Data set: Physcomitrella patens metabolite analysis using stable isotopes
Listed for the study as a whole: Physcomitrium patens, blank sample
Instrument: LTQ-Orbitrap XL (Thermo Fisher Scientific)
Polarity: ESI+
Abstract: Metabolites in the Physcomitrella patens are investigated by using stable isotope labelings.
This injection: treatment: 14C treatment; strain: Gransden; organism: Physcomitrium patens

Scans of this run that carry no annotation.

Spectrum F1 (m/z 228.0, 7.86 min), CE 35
x=114.1 y=2527
x=158.0 y=2025
x=168.0 y=4563
x=169.0 y=1572
x=184.1 y=10000
x=185.0 y=3289
x=186.0 y=938
x=190.0 y=1665
x=194.0 y=1023
x=212.0 y=1724

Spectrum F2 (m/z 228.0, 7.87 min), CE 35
x=114.1 y=1963
x=159.0 y=3711
x=168.0 y=1321
x=169.0 y=3875
x=184.0 y=2474
x=185.0 y=10000
x=187.1 y=1495
x=190.0 y=6528
x=207.9 y=1156
x=212.9 y=2664

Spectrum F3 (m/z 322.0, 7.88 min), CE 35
x=233.0 y=2126
x=261.0 y=5352
x=276.9 y=2561
x=278.0 y=1730
x=279.0 y=10000
x=281.9 y=475
x=287.0 y=1942
x=304.9 y=4651

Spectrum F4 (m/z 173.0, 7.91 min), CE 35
x=126.9 y=9028
x=129.1 y=623
x=132.0 y=10000
x=142.9 y=7563
x=145.0 y=739
x=155.0 y=2179

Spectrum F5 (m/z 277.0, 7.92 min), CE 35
x=130.1 y=482
x=147.1 y=827
x=148.2 y=1732
x=204.9 y=10000
x=221.2 y=797
x=230.9 y=1017
x=235.2 y=718
x=236.0 y=891
x=259.1 y=1377

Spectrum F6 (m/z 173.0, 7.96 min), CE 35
x=127.1 y=7188
x=129.0 y=764
x=131.9 y=10000
x=143.0 y=6265
x=145.2 y=820
x=155.0 y=2053

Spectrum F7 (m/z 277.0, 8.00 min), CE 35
x=130.1 y=450
x=147.1 y=848
x=148.2 y=2128
x=205.0 y=10000
x=221.2 y=532
x=231.1 y=538
x=233.1 y=455
x=235.1 y=534
x=236.0 y=1766
x=259.1 y=1331

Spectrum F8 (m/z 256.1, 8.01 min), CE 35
x=97.1 y=1175
x=99.2 y=1237
x=114.1 y=2396
x=124.2 y=2109
x=155.1 y=10000
x=209.9 y=573
x=215.1 y=699
x=238.1 y=1296
x=239.1 y=471

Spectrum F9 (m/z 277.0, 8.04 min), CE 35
x=130.1 y=569
x=147.2 y=840
x=148.1 y=2380
x=204.9 y=10000
x=230.9 y=853
x=233.0 y=495
x=235.3 y=698
x=236.0 y=1040
x=259.2 y=787
x=260.3 y=429

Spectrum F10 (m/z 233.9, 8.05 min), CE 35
x=172.1 y=608
x=188.0 y=1190
x=189.9 y=10000
x=192.1 y=2349
x=193.0 y=7573
x=210.3 y=595
x=211.0 y=1092
x=216.1 y=560
x=219.0 y=1390

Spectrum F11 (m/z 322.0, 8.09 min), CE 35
x=233.0 y=2083
x=260.9 y=5972
x=276.9 y=2627
x=278.0 y=1901
x=279.1 y=10000
x=287.0 y=2097
x=304.3 y=544
x=305.0 y=4646

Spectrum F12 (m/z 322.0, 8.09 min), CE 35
x=278.0 y=10000
x=285.9 y=421
x=303.9 y=660

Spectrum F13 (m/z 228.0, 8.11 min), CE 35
x=114.0 y=2839
x=158.0 y=2405
x=168.1 y=4873
x=169.0 y=1594
x=184.0 y=10000
x=185.0 y=3430
x=189.1 y=979
x=189.9 y=1547
x=211.0 y=1016
x=212.0 y=1941

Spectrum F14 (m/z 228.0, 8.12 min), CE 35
x=114.0 y=2144
x=158.1 y=1526
x=159.0 y=3818
x=168.0 y=1438
x=169.1 y=4939
x=184.0 y=3154
x=185.0 y=10000
x=187.0 y=1327
x=189.9 y=5835
x=213.0 y=2522

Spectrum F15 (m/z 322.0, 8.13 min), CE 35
x=233.0 y=2476
x=260.9 y=6216
x=276.9 y=2534
x=278.2 y=2489
x=279.0 y=10000
x=287.0 y=2059
x=304.9 y=5469

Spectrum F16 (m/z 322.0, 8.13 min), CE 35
x=277.9 y=10000
x=303.9 y=534

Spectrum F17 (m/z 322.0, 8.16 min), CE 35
x=233.0 y=2585
x=261.0 y=6206
x=277.0 y=2495
x=278.3 y=2664
x=279.1 y=10000
x=286.9 y=2260
x=304.9 y=5581

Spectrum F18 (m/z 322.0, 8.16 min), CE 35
x=233.1 y=1373
x=234.0 y=2744
x=261.0 y=1318
x=262.1 y=8076
x=277.3 y=821
x=278.0 y=2781
x=279.0 y=3550
x=280.1 y=9897
x=288.0 y=3052
x=305.9 y=10000

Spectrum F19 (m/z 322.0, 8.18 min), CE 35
x=278.0 y=10000
x=286.0 y=432
x=303.9 y=497

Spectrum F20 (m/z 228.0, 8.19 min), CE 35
x=114.0 y=2340
x=157.8 y=2338
x=159.0 y=936
x=168.1 y=4607
x=169.1 y=1658
x=184.1 y=10000
x=185.0 y=2983
x=190.0 y=1552
x=212.0 y=1597
x=213.0 y=1046

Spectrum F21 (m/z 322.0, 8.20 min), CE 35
x=233.0 y=2253
x=261.0 y=5742
x=277.0 y=2462
x=278.2 y=2527
x=279.0 y=10000
x=286.9 y=2306
x=304.9 y=5166

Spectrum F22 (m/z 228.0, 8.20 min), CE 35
x=113.9 y=1866
x=159.0 y=3848
x=168.0 y=1453
x=169.0 y=4629
x=184.0 y=3140
x=185.0 y=10000
x=187.0 y=1046
x=189.8 y=4968
x=207.8 y=1042
x=213.0 y=2211

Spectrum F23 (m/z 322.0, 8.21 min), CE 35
x=278.0 y=10000
x=285.9 y=425
x=303.8 y=434

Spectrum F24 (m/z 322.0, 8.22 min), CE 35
x=233.0 y=1066
x=234.0 y=2874
x=261.2 y=1697
x=262.0 y=8481
x=276.9 y=520
x=278.0 y=4297
x=279.2 y=5093
x=280.0 y=10000
x=288.0 y=3792
x=306.0 y=9546

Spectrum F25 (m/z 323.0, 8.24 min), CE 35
x=233.0 y=2357
x=260.9 y=5684
x=277.0 y=2408
x=278.0 y=1714
x=279.0 y=10000
x=287.0 y=2074
x=304.9 y=4758

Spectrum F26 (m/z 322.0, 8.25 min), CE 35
x=278.0 y=10000

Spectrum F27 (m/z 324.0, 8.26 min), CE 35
x=232.9 y=1036
x=234.0 y=3499
x=260.9 y=1362
x=262.0 y=8872
x=277.1 y=410
x=278.0 y=3489
x=279.1 y=3188
x=280.0 y=10000
x=287.9 y=3491
x=305.9 y=9009

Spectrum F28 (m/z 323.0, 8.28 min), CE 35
x=233.0 y=2313
x=261.0 y=5859
x=276.9 y=2229
x=278.0 y=1705
x=279.0 y=10000
x=286.9 y=1759
x=304.9 y=4590

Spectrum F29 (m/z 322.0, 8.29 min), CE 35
x=278.0 y=10000
x=304.0 y=510

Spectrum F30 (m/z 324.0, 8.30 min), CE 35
x=233.0 y=1232
x=234.0 y=3372
x=261.0 y=1477
x=261.9 y=10000
x=277.0 y=655
x=278.0 y=4177
x=279.1 y=4060
x=280.1 y=9707
x=288.1 y=3235
x=305.9 y=9175

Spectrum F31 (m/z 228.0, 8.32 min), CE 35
x=113.9 y=2634
x=157.9 y=2129
x=159.0 y=818
x=168.0 y=4990
x=169.1 y=1365
x=183.3 y=818
x=184.0 y=10000
x=185.0 y=3423
x=190.0 y=1173
x=212.0 y=1306

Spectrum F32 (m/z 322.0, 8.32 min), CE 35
x=233.0 y=2042
x=261.1 y=6196
x=277.0 y=2404
x=278.0 y=1561
x=279.0 y=10000
x=287.0 y=1914
x=304.9 y=4685

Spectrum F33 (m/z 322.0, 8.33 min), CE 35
x=278.0 y=10000
x=303.9 y=495

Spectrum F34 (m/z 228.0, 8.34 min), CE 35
x=114.0 y=2026
x=157.8 y=1299
x=159.0 y=3325
x=168.0 y=1411
x=169.1 y=4109
x=184.0 y=2966
x=185.0 y=10000
x=187.1 y=983
x=189.9 y=4990
x=212.9 y=2252

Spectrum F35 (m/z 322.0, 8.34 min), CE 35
x=233.0 y=1184
x=234.1 y=3708
x=261.0 y=1754
x=262.1 y=9189
x=277.9 y=4307
x=279.0 y=4202
x=280.0 y=10000
x=287.9 y=4294
x=305.9 y=9492

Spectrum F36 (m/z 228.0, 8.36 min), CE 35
x=114.0 y=2429
x=157.9 y=2236
x=158.9 y=870
x=168.0 y=4370
x=169.0 y=1409
x=184.0 y=10000
x=185.0 y=3267
x=189.9 y=1301
x=212.0 y=1656
x=213.0 y=962

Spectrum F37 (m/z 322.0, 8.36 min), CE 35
x=233.0 y=2578
x=261.0 y=6631
x=277.0 y=2673
x=278.3 y=2208
x=279.0 y=10000
x=286.9 y=2415
x=305.0 y=4900

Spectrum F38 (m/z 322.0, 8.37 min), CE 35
x=278.0 y=10000
x=304.1 y=516

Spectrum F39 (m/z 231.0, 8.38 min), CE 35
x=114.0 y=1919
x=157.9 y=1129
x=158.9 y=3665
x=168.0 y=1442
x=169.1 y=4531
x=184.1 y=3357
x=185.0 y=10000
x=187.1 y=1182
x=189.9 y=5137
x=212.9 y=2201

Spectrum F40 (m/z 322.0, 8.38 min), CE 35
x=232.9 y=1410
x=234.0 y=2991
x=261.1 y=1521
x=262.0 y=8882
x=277.1 y=636
x=278.0 y=3972
x=279.0 y=4211
x=280.1 y=9917
x=287.9 y=3538
x=305.9 y=10000

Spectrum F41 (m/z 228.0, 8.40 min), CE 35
x=114.0 y=2333
x=157.8 y=2460
x=159.0 y=973
x=168.0 y=4421
x=169.1 y=1602
x=184.1 y=10000
x=185.0 y=2939
x=190.0 y=1503
x=212.0 y=1609
x=213.0 y=964

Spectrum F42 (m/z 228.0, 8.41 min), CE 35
x=113.9 y=2089
x=157.9 y=1292
x=158.9 y=3337
x=168.0 y=1484
x=169.0 y=5181
x=184.0 y=2593
x=185.0 y=10000
x=189.9 y=5942
x=207.9 y=1472
x=212.9 y=2510

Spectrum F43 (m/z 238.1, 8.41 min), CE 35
x=192.0 y=470
x=202.1 y=2162
x=220.1 y=10000
x=222.4 y=518
x=223.1 y=1819

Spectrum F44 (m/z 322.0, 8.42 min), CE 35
x=232.9 y=2646
x=261.0 y=5625
x=277.0 y=2410
x=278.0 y=1567
x=279.1 y=10000
x=286.8 y=1849
x=304.9 y=4983

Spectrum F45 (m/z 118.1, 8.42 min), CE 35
x=72.1 y=10000

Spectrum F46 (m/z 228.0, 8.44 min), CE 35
x=114.0 y=2639
x=157.9 y=2010
x=168.0 y=4961
x=169.0 y=1501
x=184.0 y=10000
x=185.0 y=3838
x=186.1 y=1327
x=190.0 y=1780
x=211.2 y=1302
x=212.0 y=1562

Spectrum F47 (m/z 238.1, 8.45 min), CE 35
x=202.1 y=2189
x=220.0 y=10000
x=222.2 y=412
x=223.1 y=1676

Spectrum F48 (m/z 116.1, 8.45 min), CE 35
x=72.1 y=10000

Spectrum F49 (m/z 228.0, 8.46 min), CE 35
x=113.9 y=2244
x=157.9 y=1370
x=159.0 y=4763
x=168.0 y=1293
x=169.1 y=4526
x=184.0 y=3140
x=185.0 y=10000
x=189.8 y=8711
x=208.0 y=1120
x=212.9 y=2603

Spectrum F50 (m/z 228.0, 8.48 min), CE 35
x=114.0 y=2693
x=158.0 y=2355
x=159.1 y=1282
x=168.1 y=4729
x=169.0 y=1415
x=184.0 y=10000
x=185.0 y=3130
x=189.9 y=2397
x=211.3 y=1410
x=212.0 y=1544

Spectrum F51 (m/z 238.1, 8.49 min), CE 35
x=202.1 y=2245
x=220.1 y=10000
x=223.0 y=1882

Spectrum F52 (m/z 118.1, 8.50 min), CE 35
x=72.1 y=10000

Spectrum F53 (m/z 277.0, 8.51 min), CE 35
x=130.1 y=889
x=148.1 y=4941
x=204.9 y=10000
x=221.1 y=610
x=230.9 y=765
x=235.3 y=729
x=235.9 y=964
x=259.1 y=1561
x=260.2 y=548

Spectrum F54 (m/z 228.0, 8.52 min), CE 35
x=113.9 y=2629
x=157.8 y=2325
x=159.0 y=1443
x=167.9 y=4448
x=169.0 y=1243
x=184.0 y=10000
x=185.1 y=3198
x=190.0 y=3015
x=211.1 y=1345
x=212.0 y=2057

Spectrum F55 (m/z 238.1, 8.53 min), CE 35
x=202.1 y=2319
x=220.0 y=10000
x=222.9 y=1863

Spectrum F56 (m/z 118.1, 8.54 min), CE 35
x=72.1 y=10000

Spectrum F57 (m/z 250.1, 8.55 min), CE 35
x=209.0 y=10000
x=226.9 y=3074
x=232.0 y=732
x=234.1 y=1061
x=234.9 y=1958

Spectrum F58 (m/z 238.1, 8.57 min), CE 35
x=193.0 y=435
x=196.0 y=543
x=198.1 y=493
x=202.1 y=2561
x=203.1 y=883
x=219.3 y=2134
x=220.2 y=10000
x=221.1 y=4731
x=222.3 y=898
x=223.0 y=3828

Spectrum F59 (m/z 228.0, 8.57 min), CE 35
x=114.0 y=1638
x=140.0 y=445
x=157.9 y=1958
x=168.0 y=4641
x=184.0 y=10000
x=186.0 y=1455
x=189.0 y=663
x=194.0 y=1720
x=211.9 y=2238

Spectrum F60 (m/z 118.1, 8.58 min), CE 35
x=72.1 y=10000

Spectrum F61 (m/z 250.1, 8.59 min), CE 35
x=209.0 y=10000
x=227.0 y=2705
x=232.1 y=892
x=234.3 y=1132
x=234.9 y=1903

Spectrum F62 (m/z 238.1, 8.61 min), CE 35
x=192.1 y=472
x=196.0 y=581
x=198.0 y=448
x=202.1 y=2744
x=203.2 y=856
x=219.1 y=1235
x=220.1 y=10000
x=221.1 y=5254
x=222.2 y=676
x=223.0 y=3450

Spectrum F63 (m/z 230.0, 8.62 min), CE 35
x=114.0 y=1643
x=142.2 y=516
x=157.9 y=2010
x=168.1 y=4741
x=184.1 y=10000
x=186.1 y=1302
x=189.0 y=811
x=194.0 y=1747
x=201.8 y=486
x=211.9 y=2147

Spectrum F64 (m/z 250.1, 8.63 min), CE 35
x=204.0 y=405
x=208.9 y=10000
x=226.9 y=2488
x=232.1 y=859
x=233.8 y=919
x=234.9 y=2467

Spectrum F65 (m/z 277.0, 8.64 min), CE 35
x=102.2 y=630
x=130.1 y=1750
x=148.1 y=8950
x=205.0 y=10000
x=221.2 y=547
x=230.9 y=442
x=235.3 y=549
x=236.0 y=1125
x=259.1 y=1187
x=260.2 y=710

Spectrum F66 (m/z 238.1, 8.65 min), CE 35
x=192.0 y=418
x=196.0 y=636
x=198.1 y=474
x=202.1 y=2649
x=203.1 y=925
x=219.1 y=1216
x=220.1 y=10000
x=221.1 y=4844
x=222.2 y=765
x=223.0 y=3577

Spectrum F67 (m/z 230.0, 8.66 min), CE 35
x=114.0 y=1713
x=140.0 y=552
x=142.1 y=565
x=157.9 y=1990
x=168.1 y=4839
x=184.0 y=10000
x=186.0 y=1268
x=189.0 y=525
x=194.0 y=1962
x=211.9 y=2003

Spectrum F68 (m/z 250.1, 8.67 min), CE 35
x=209.1 y=10000
x=226.9 y=2754
x=232.0 y=648
x=234.2 y=866
x=234.9 y=2512

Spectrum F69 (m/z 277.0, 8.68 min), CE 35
x=102.1 y=529
x=130.1 y=1854
x=147.1 y=512
x=148.1 y=10000
x=204.9 y=8306
x=214.2 y=434
x=235.8 y=1227
x=259.0 y=1199
x=260.1 y=496

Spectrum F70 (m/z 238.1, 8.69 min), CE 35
x=193.0 y=474
x=196.0 y=743
x=198.0 y=568
x=202.1 y=2698
x=203.1 y=773
x=219.1 y=1426
x=220.1 y=10000
x=221.0 y=5557
x=222.2 y=1105
x=223.0 y=4043

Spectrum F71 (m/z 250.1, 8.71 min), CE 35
x=209.0 y=10000
x=226.9 y=2605
x=232.1 y=575
x=234.1 y=1187
x=234.9 y=2267

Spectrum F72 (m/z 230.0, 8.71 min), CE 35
x=114.0 y=1929
x=140.1 y=901
x=142.1 y=713
x=157.9 y=1980
x=168.0 y=5439
x=184.0 y=10000
x=186.2 y=844
x=189.1 y=946
x=194.1 y=2617
x=211.9 y=2484

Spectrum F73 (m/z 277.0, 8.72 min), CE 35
x=101.2 y=488
x=102.1 y=659
x=130.2 y=1782
x=148.1 y=10000
x=204.9 y=9595
x=221.1 y=504
x=235.3 y=705
x=236.0 y=1156
x=259.1 y=1267
x=260.2 y=1113

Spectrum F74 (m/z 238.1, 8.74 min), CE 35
x=192.0 y=464
x=196.0 y=761
x=197.9 y=585
x=202.1 y=2837
x=203.1 y=743
x=219.3 y=2085
x=220.1 y=10000
x=221.1 y=5332
x=222.0 y=823
x=223.0 y=5239

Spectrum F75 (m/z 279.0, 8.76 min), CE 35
x=148.1 y=3025
x=149.1 y=6333
x=150.1 y=2428
x=201.2 y=1274
x=204.9 y=7046
x=206.9 y=2303
x=233.0 y=1630
x=235.1 y=1793
x=237.9 y=10000
x=261.0 y=4214

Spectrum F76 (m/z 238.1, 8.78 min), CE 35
x=193.1 y=462
x=196.0 y=850
x=198.0 y=701
x=202.1 y=2400
x=203.2 y=917
x=219.1 y=1746
x=220.1 y=10000
x=221.1 y=6172
x=222.0 y=900
x=223.0 y=5356

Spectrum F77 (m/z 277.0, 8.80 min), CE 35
x=130.1 y=1566
x=148.1 y=10000
x=205.0 y=9385
x=221.2 y=556
x=235.3 y=504
x=236.0 y=1075
x=259.0 y=1478
x=260.1 y=891

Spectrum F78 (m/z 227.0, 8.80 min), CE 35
x=155.0 y=1832
x=169.1 y=1188
x=181.1 y=565
x=186.0 y=1536
x=191.2 y=1039
x=206.1 y=819
x=209.0 y=10000
x=211.2 y=1133
x=218.0 y=578
x=226.8 y=981

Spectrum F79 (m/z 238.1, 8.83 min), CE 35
x=202.1 y=2439
x=220.0 y=10000
x=222.9 y=4312

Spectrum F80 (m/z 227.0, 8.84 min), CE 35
x=155.0 y=1379
x=169.2 y=895
x=181.0 y=541
x=186.0 y=1216
x=191.3 y=796
x=199.1 y=536
x=206.1 y=895
x=209.0 y=10000
x=211.0 y=810
x=227.0 y=700

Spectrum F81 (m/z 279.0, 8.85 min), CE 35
x=148.2 y=2620
x=149.2 y=4946
x=150.1 y=2065
x=201.1 y=1901
x=204.9 y=6914
x=207.0 y=2566
x=235.0 y=2554
x=237.3 y=1578
x=238.0 y=10000
x=261.0 y=4207

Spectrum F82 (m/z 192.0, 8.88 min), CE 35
x=176.9 y=10000

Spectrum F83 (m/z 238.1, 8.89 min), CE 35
x=192.0 y=417
x=202.1 y=2385
x=220.1 y=10000
x=221.2 y=436
x=222.2 y=757
x=223.1 y=4380

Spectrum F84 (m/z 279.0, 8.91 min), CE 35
x=148.1 y=1962
x=149.2 y=4937
x=150.1 y=1810
x=167.0 y=1577
x=201.2 y=1493
x=204.9 y=7344
x=207.0 y=2561
x=235.1 y=1342
x=238.0 y=10000
x=260.9 y=3462

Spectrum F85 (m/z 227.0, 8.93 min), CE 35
x=155.0 y=2067
x=169.2 y=753
x=171.1 y=568
x=186.1 y=1575
x=191.2 y=1030
x=199.0 y=569
x=209.0 y=10000
x=211.0 y=1000
x=215.0 y=642
x=226.8 y=1262

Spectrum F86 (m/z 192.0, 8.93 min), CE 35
x=174.0 y=423
x=176.9 y=10000

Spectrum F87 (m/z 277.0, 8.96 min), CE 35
x=130.1 y=935
x=147.5 y=528
x=148.1 y=5605
x=205.0 y=10000
x=221.1 y=546
x=235.6 y=1797
x=259.1 y=1255

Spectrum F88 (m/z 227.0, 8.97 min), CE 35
x=155.0 y=2140
x=169.1 y=1146
x=181.1 y=759
x=186.0 y=1826
x=199.0 y=744
x=206.1 y=634
x=209.0 y=10000
x=210.0 y=865
x=211.1 y=1159
x=214.7 y=748

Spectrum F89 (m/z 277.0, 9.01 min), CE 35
x=130.1 y=479
x=148.1 y=3242
x=204.9 y=10000
x=221.1 y=613
x=235.3 y=674
x=235.9 y=1053
x=259.0 y=914

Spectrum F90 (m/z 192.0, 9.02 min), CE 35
x=177.0 y=10000

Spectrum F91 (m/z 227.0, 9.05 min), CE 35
x=154.9 y=2013
x=169.2 y=1037
x=181.0 y=517
x=186.0 y=989
x=191.3 y=601
x=209.0 y=10000
x=210.0 y=963
x=211.1 y=705
x=217.9 y=458
x=226.9 y=550

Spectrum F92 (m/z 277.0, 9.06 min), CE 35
x=130.1 y=706
x=148.2 y=3076
x=205.0 y=10000
x=221.1 y=488
x=235.2 y=403
x=236.0 y=1368
x=259.0 y=1561
x=260.1 y=433

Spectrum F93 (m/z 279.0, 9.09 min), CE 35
x=149.1 y=2600
x=167.0 y=916
x=201.1 y=1019
x=204.9 y=6523
x=207.0 y=1725
x=232.9 y=833
x=235.1 y=1146
x=237.3 y=1674
x=238.0 y=10000
x=260.9 y=3235

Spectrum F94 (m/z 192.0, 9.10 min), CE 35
x=176.9 y=10000

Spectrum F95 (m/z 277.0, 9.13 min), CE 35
x=148.2 y=1517
x=204.9 y=10000
x=221.2 y=518
x=235.2 y=721
x=235.9 y=958
x=259.1 y=895

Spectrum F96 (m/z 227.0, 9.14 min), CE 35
x=155.1 y=2039
x=169.2 y=1372
x=180.9 y=548
x=185.5 y=643
x=186.1 y=1030
x=191.1 y=667
x=209.0 y=10000
x=210.0 y=698
x=211.0 y=999
x=227.0 y=605

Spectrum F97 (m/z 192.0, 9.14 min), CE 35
x=177.0 y=10000

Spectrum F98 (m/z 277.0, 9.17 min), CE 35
x=148.1 y=1274
x=204.9 y=10000
x=221.3 y=552
x=235.4 y=1000
x=236.1 y=875
x=259.1 y=1040

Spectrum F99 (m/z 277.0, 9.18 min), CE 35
x=149.2 y=2406
x=193.1 y=919
x=204.9 y=4863
x=207.0 y=1750
x=221.1 y=874
x=233.0 y=919
x=234.9 y=1431
x=237.8 y=10000
x=255.6 y=1647
x=261.0 y=3738

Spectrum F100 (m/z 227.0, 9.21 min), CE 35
x=155.0 y=1720
x=169.3 y=825
x=181.2 y=659
x=186.1 y=1256
x=191.2 y=940
x=206.9 y=449
x=209.1 y=10000
x=210.1 y=521
x=211.1 y=1277
x=226.9 y=980
